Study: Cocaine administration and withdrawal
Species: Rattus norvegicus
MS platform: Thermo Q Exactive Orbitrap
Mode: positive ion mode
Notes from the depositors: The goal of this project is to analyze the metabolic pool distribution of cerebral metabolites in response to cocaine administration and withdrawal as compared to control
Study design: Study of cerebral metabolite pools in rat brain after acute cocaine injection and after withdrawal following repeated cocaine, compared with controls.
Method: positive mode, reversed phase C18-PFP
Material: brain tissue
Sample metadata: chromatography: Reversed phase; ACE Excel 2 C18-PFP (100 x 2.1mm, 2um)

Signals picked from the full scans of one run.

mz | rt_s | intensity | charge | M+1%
880.5 | 198 | 4.1e4 | - | -
621.5 | 198 | 3.8e4 | - | -
798.5 | 198 | 3.0e4 | - | -
744.8 | 198 | 3.1e4 | - | -
798.1 | 199 | 9.2e4 | 1 | 32
638.6 | 199 | 7.4e4 | - | -
831.8 | 199 | 5.3e4 | 1 | 64
462.3 | 199 | 3.7e4 | - | -
769.1 | 199 | 7.4e4 | 1 | 32
214.0 | 199 | 5.4e4 | - | -
173.1 | 199 | 5.4e4 | - | -
918.3 | 199 | 5.0e4 | - | -
231.2 | 199 | 4.6e4 | - | -
296.1 | 199 | 4.1e4 | - | -
117.2 | 199 | 3.6e4 | - | -
753.6 | 199 | 1.0e5 | - | -
762.1 | 199 | 5.5e4 | - | -
918.9 | 199 | 5.3e4 | - | -
278.0 | 199 | 5.0e4 | - | -
768.8 | 199 | 4.3e4 | - | -
727.4 | 199 | 3.3e4 | - | -
917.8 | 199 | 3.2e4 | - | -
913.7 | 200 | 5.5e4 | 1 | 55
280.1 | 200 | 4.1e4 | - | -
794.3 | 200 | 3.7e4 | - | -
934.2 | 200 | 3.2e4 | - | -
350.2 | 200 | 3.6e4 | - | -
265.2 | 201 | 3.4e4 | - | -
924.6 | 201 | 1.2e5 | - | -
197.1 | 201 | 1.0e5 | - | -
702.7 | 201 | 5.9e4 | - | -
707.5 | 201 | 5.7e4 | - | -
343.2 | 201 | 3.9e4 | - | -
317.4 | 201 | 3.8e4 | - | -
789.1 | 201 | 3.6e4 | - | -
925.0 | 201 | 6.2e4 | - | -
162.0 | 201 | 5.5e4 | - | -
175.1 | 201 | 3.8e4 | - | -
804.3 | 201 | 3.4e4 | - | -
376.4 | 201 | 3.3e4 | - | -
